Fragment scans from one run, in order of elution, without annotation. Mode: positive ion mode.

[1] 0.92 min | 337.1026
(184.9502 496)  (207.0278 286)  (225.1031 370)  (285.2321 335)  (298.8680 161)  (319.2932 203)  (320.3029 342)  (323.9135 398)  (333.2972 140)  (337.1062 999)

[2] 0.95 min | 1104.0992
(180.1024 218)  (181.0815 247)  (183.0985 999)  (185.1151 235)  (358.8625 182)  (444.7865 210)  (559.0428 210)  (717.2582 174)  (794.7738 178)  (838.7206 194)  (921.9950 206)  (938.9863 182)  (965.4187 194)  (1048.9446 198)

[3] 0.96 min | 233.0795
(172.9790 320)  (173.0836 395)  (175.1480 343)  (179.0023 328)  (189.0988 447)  (196.1006 425)  (197.1124 336)  (199.0906 403)  (203.9104 239)  (215.1289 365)  (217.1442 492)  (222.1215 388)  (227.9545 388)  (233.0755 999)

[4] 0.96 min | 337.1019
(151.0995 666)  (183.0652 999)  (201.1097 250)  (201.9366 345)  (203.8820 714)  (225.1091 618)  (225.2015 761)  (330.9424 845)  (335.1762 440)

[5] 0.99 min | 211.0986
(105.0342 250)  (106.0390 283)  (111.0509 433)  (113.0606 278)  (114.0520 300)  (132.1048 344)  (148.1160 366)  (149.0622 999)  (150.0603 50)  (151.0971 328)  (153.0903 216)  (175.1480 250)  (195.1287 266)

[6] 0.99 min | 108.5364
(89.5083 296)  (90.5269 279)  (97.5172 296)  (98.5117 999)  (99.0288 151)  (100.1894 201)

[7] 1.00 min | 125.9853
(79.0522 647)  (83.0520 911)  (106.9931 999)  (107.0898 867)  (107.9514 676)

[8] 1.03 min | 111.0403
(87.0049 670)  (88.0231 496)  (89.0088 429)  (97.0271 999)  (99.0080 382)  (100.0343 295)  (100.0781 74)  (102.0305 429)

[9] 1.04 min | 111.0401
(75.0254 367)  (87.0022 999)  (87.0207 595)  (88.0292 257)  (97.0277 948)  (99.0129 925)  (107.9246 88)

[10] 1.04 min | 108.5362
(86.0074 279)  (98.5114 999)

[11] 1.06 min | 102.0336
(79.0177 959)  (88.0242 999)  (97.0330 986)

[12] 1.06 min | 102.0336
(79.0186 393)  (84.9561 438)  (85.0275 361)  (88.0045 348)  (88.0222 387)  (91.0213 174)  (97.0293 999)

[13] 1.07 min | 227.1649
(95.0478 420)  (100.0821 442)  (105.0363 427)  (114.0916 999)  (123.0793 376)  (127.1103 311)  (135.1151 384)  (149.0637 434)  (153.0904 391)  (166.1198 210)  (183.1137 384)  (187.0079 449)  (192.9427 405)  (211.0922 579)

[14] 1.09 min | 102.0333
(88.0224 999)  (88.1033 326)  (91.0288 640)  (97.0292 869)  (100.0343 358)

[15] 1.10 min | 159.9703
(97.9654 602)  (114.0903 951)  (116.0072 412)  (118.0719 856)  (125.9898 983)  (126.1059 999)  (130.9649 523)  (140.0043 808)  (143.0717 634)  (149.9800 238)  (154.9803 682)

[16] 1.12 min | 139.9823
(80.9423 252)  (84.9574 290)  (93.0715 343)  (95.0904 351)  (99.0822 221)  (102.9684 282)  (113.0606 473)  (123.0748 374)  (131.8765 503)  (138.0470 397)  (139.9820 999)

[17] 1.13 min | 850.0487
(227.9245 434)  (337.9480 324)  (375.1001 510)  (482.9837 310)  (583.9584 282)  (589.0568 344)  (635.9752 358)  (667.6996 276)  (675.0190 420)  (789.8721 282)  (797.1183 317)  (808.0027 999)  (809.0106 420)  (847.9267 269)

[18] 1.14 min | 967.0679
(291.9355 290)  (321.9131 572)  (426.7645 376)  (453.9386 410)  (530.8530 401)  (545.9455 376)  (565.9596 384)  (566.9721 265)  (615.9517 324)  (731.6193 299)  (921.9980 658)  (922.0095 999)  (928.7621 367)  (951.1725 307)

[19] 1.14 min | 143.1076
(83.0507 543)  (84.9597 767)  (85.0678 384)  (107.0856 999)  (124.0737 576)  (125.0610 312)  (125.1045 376)  (143.1073 392)

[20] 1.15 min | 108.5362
(86.8853 65)  (87.0058 999)  (97.9299 333)  (99.0149 406)

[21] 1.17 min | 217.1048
(95.0497 851)  (99.0512 752)  (105.0353 765)  (141.0081 913)  (163.0821 790)  (181.0963 642)  (181.1230 715)  (183.0998 999)  (192.9813 234)  (194.0626 160)  (194.9359 271)  (199.0906 210)  (201.1137 592)

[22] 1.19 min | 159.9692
(97.9684 317)  (100.0462 413)  (100.0761 496)  (115.0371 400)  (125.9853 317)  (138.0470 331)  (141.0907 434)  (141.9563 999)  (143.1097 386)  (159.9670 579)

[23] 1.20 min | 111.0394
(78.0005 999)  (78.0409 78)  (78.0813 222)  (79.0186 733)  (82.0189 511)  (87.0017 932)  (88.0231 644)  (91.9472 522)  (97.0249 688)  (99.0138 699)  (99.8713 300)  (100.1377 466)  (101.0569 100)  (105.0180 766)

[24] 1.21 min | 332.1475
(112.1177 239)  (128.1118 281)  (149.0594 999)  (149.0878 427)  (150.0622 182)  (161.0045 140)  (167.0691 125)  (185.0367 317)  (253.1802 276)  (263.0745 114)  (287.8873 151)  (306.9850 239)  (307.0895 177)  (315.1154 385)

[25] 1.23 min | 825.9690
(311.1404 999)  (364.7804 500)  (456.9644 554)  (471.9115 648)  (531.8611 648)  (561.9185 648)  (583.0604 797)  (583.9199 554)  (662.0662 500)  (693.9293 527)  (711.9706 513)  (741.0216 567)  (808.4566 838)  (823.0201 594)

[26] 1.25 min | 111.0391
(85.1100 488)  (87.0040 629)  (88.0212 598)  (97.0284 999)  (99.0135 669)  (100.0314 606)  (108.9596 417)

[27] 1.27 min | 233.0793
(160.9565 174)  (169.0845 147)  (173.0810 45)  (210.9506 135)  (213.8275 93)  (217.0936 141)  (217.1446 141)  (218.1485 177)  (233.0808 999)

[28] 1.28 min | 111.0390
(87.0047 999)  (87.0670 258)  (88.0193 618)  (96.0075 707)  (99.0161 707)  (100.0204 449)

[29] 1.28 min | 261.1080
(113.0225 815)  (123.1100 876)  (143.1026 722)  (153.0903 599)  (162.1011 876)  (167.0999 538)  (168.0083 999)  (176.9495 922)  (181.0909 692)  (197.1180 769)  (207.1422 615)  (215.0589 707)  (217.0722 876)  (227.1688 922)

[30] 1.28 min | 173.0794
(81.0693 474)  (111.0781 457)  (114.0910 999)  (115.0798 440)  (120.0740 626)  (131.0559 423)  (137.0910 356)  (139.9572 449)  (144.9707 500)  (146.0258 525)

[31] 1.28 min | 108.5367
(90.9454 265)  (97.5192 161)  (98.5117 999)  (99.0129 308)

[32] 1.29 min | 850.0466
(210.1112 454)  (228.0355 518)  (317.9271 708)  (389.9400 418)  (601.1270 463)  (625.1923 509)  (635.9850 518)  (655.9471 509)  (675.9747 581)  (695.9730 463)  (808.0078 999)  (808.9728 799)  (810.0002 663)  (850.0479 908)

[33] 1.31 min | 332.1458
(149.0583 999)  (149.1315 256)  (150.0676 507)  (185.1313 30)  (194.9830 251)  (230.1086 241)  (241.1946 206)  (251.0274 271)  (262.0243 206)  (266.9182 201)  (269.0537 141)  (313.0789 95)  (315.1294 151)

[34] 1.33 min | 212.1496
(99.0782 280)  (105.0322 274)  (106.0349 226)  (111.0802 422)  (123.0461 380)  (131.8468 274)  (149.0614 999)  (150.0627 268)  (151.0433 220)  (167.1050 351)  (173.1516 309)  (188.0941 274)  (195.1246 404)  (196.1284 410)

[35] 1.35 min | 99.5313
(88.0212 999)  (96.9781 563)

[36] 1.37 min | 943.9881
(336.9218 141)  (364.8297 218)  (435.2041 111)  (445.0548 141)  (461.8004 126)  (562.7339 170)  (621.3064 192)  (679.8360 189)  (783.9050 107)  (787.0083 170)  (828.3438 122)  (853.0652 111)  (854.7789 130)  (943.9906 999)

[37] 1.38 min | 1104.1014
(165.0836 308)  (182.0821 229)  (183.0994 999)  (183.1324 304)  (337.1189 176)  (447.9112 194)  (589.8820 260)  (665.0566 172)  (728.8043 167)  (912.8005 176)  (922.0074 180)  (943.9902 220)  (1021.9247 180)  (1078.0068 251)

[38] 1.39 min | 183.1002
(97.9683 380)  (99.9449 198)  (105.9388 186)  (107.0856 222)  (137.0980 218)  (141.9606 429)  (142.9600 259)  (148.9738 218)  (156.1363 510)  (159.9695 999)  (160.0433 226)  (160.9692 255)  (177.9706 194)  (183.0996 720)

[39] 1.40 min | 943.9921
(161.0524 137)  (217.0811 181)  (269.1354 147)  (283.1644 250)  (322.9233 197)  (336.0103 169)  (389.9283 119)  (553.2905 181)  (568.3836 128)  (589.9498 128)  (637.9721 134)  (658.3629 134)  (738.8315 140)  (943.9872 999)

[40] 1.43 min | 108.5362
(77.9996 405)  (87.0021 440)  (94.6102 376)  (96.3703 135)  (96.5011 53)  (97.5133 400)  (97.5997 147)  (97.6292 106)  (98.5105 999)

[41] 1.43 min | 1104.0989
(114.0882 100)  (181.0883 83)  (183.0975 999)  (184.0979 258)  (621.7776 117)  (655.8865 83)  (739.9454 93)  (805.7122 126)  (852.7754 88)  (876.4136 88)  (901.0432 100)  (922.0076 138)  (943.9520 98)  (981.0352 112)

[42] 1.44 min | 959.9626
(136.0758 456)  (183.0975 282)  (229.0183 315)  (233.0856 349)  (299.9206 322)  (333.0215 268)  (588.3430 295)  (691.9409 248)  (802.0933 248)  (804.6627 288)  (825.9999 510)  (868.8788 342)  (957.9856 644)  (959.9648 999)

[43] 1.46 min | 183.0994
(93.0688 203)  (97.9681 395)  (113.9600 295)  (121.1154 220)  (125.0658 244)  (131.9723 453)  (141.9551 676)  (148.9761 223)  (150.9602 189)  (158.9772 216)  (159.9696 621)  (160.9758 309)  (166.0915 213)  (183.0997 999)

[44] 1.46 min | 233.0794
(132.9768 289)  (151.0750 138)  (171.0990 200)  (181.0882 271)  (187.0295 262)  (193.9518 311)  (197.1152 226)  (199.1355 271)  (200.0960 160)  (215.1288 209)  (216.1359 244)  (217.1103 191)  (217.1454 213)  (233.0806 999)

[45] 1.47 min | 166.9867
(98.9529 999)  (120.0806 848)  (121.9745 772)  (130.9708 757)  (131.0672 575)  (131.9244 484)  (139.9841 954)  (142.9813 666)  (144.9635 923)  (149.0222 999)  (151.0164 500)  (151.1068 787)  (155.0420 711)  (166.9868 590)

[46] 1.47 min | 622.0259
(214.0717 242)  (227.9334 373)  (238.0558 192)  (241.0742 242)  (261.3104 217)  (289.9382 212)  (298.2050 272)  (329.0572 202)  (338.1050 232)  (345.0527 262)  (359.8460 308)  (371.9916 222)  (558.0231 232)  (622.0197 999)

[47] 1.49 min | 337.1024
(137.0654 278)  (151.1142 307)  (171.1198 392)  (176.0780 340)  (204.9421 255)  (206.0821 312)  (223.1002 267)  (266.0816 363)  (272.8857 125)  (277.2212 210)  (299.0329 261)  (337.1045 999)

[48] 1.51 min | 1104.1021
(173.0809 316)  (181.0882 181)  (183.0999 999)  (185.1042 163)  (187.0078 194)  (336.1777 163)  (531.7967 226)  (581.9038 253)  (605.0666 362)  (778.8147 190)  (785.8151 212)  (836.0684 181)  (943.9810 285)  (945.0142 217)

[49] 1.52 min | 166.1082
(84.9541 597)  (98.9555 619)  (105.0334 999)  (116.9641 391)  (121.1022 869)  (128.9908 630)  (130.9762 174)  (131.0672 510)  (134.9787 760)  (149.9629 586)

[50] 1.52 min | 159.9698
(81.0693 503)  (89.9490 560)  (95.0845 503)  (97.0270 463)  (103.0753 422)  (113.0965 430)  (113.9607 374)  (115.0072 471)  (119.0350 471)  (137.9862 569)  (141.0151 366)  (141.0836 479)  (141.9641 950)  (159.9720 999)

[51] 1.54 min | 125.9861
(95.0768 256)  (106.9910 999)

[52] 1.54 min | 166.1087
(96.0894 299)  (97.0682 423)  (105.0342 481)  (125.0943 328)  (130.9603 131)  (131.0695 999)  (134.9787 430)  (136.9677 372)  (144.9588 190)  (147.9685 277)  (149.0805 350)  (156.1083 190)  (162.0049 306)

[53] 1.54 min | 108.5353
(96.0134 418)  (97.5192 573)  (98.5125 999)

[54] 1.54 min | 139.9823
(80.9440 442)  (84.9591 883)  (97.0643 456)  (109.0655 500)  (111.0195 253)  (113.0986 376)  (116.9689 652)  (121.0610 239)  (139.9803 999)

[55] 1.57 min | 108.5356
(89.5121 365)  (96.0134 354)  (97.5251 145)  (98.5126 999)  (98.5822 43)  (106.5186 430)

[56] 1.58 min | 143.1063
(84.9633 176)  (102.0565 128)  (103.0389 153)  (103.0753 94)  (107.0844 176)  (109.0384 176)  (125.0587 122)  (125.0952 358)  (126.0343 122)  (126.0968 128)  (143.1097 999)

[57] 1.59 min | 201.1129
(85.0678 418)  (106.0390 500)  (123.0791 536)  (125.0609 427)  (137.1305 545)  (143.0645 690)  (159.0428 599)  (159.0729 472)  (177.9558 472)  (177.9763 999)  (183.0974 427)  (183.1431 590)  (183.1754 608)  (185.0798 500)

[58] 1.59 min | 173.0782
(83.0900 612)  (84.9596 349)  (114.0921 999)  (125.0520 318)  (125.9897 434)  (127.0810 465)  (142.0438 496)  (150.0115 147)  (155.0717 457)  (155.1039 380)  (167.9509 372)  (173.0775 859)

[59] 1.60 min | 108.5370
(86.0018 853)  (87.0039 653)  (87.0206 253)  (95.0147 999)  (96.0075 839)  (98.0145 813)

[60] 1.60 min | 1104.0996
(183.0995 999)  (184.0212 178)  (184.1021 182)  (185.1069 205)  (281.1239 265)  (343.2492 221)  (525.2156 182)  (790.0447 190)  (834.8041 190)  (836.8617 190)  (840.0968 213)  (902.4152 213)  (922.0247 178)  (943.9724 201)

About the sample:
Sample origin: Homo sapiens
Acquired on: maXis
Extract: ethanol-water (1:1)
Method: C18 reverse phase, ESI positive, maXis
Material: skin swab
Clinical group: healthy
Dataset: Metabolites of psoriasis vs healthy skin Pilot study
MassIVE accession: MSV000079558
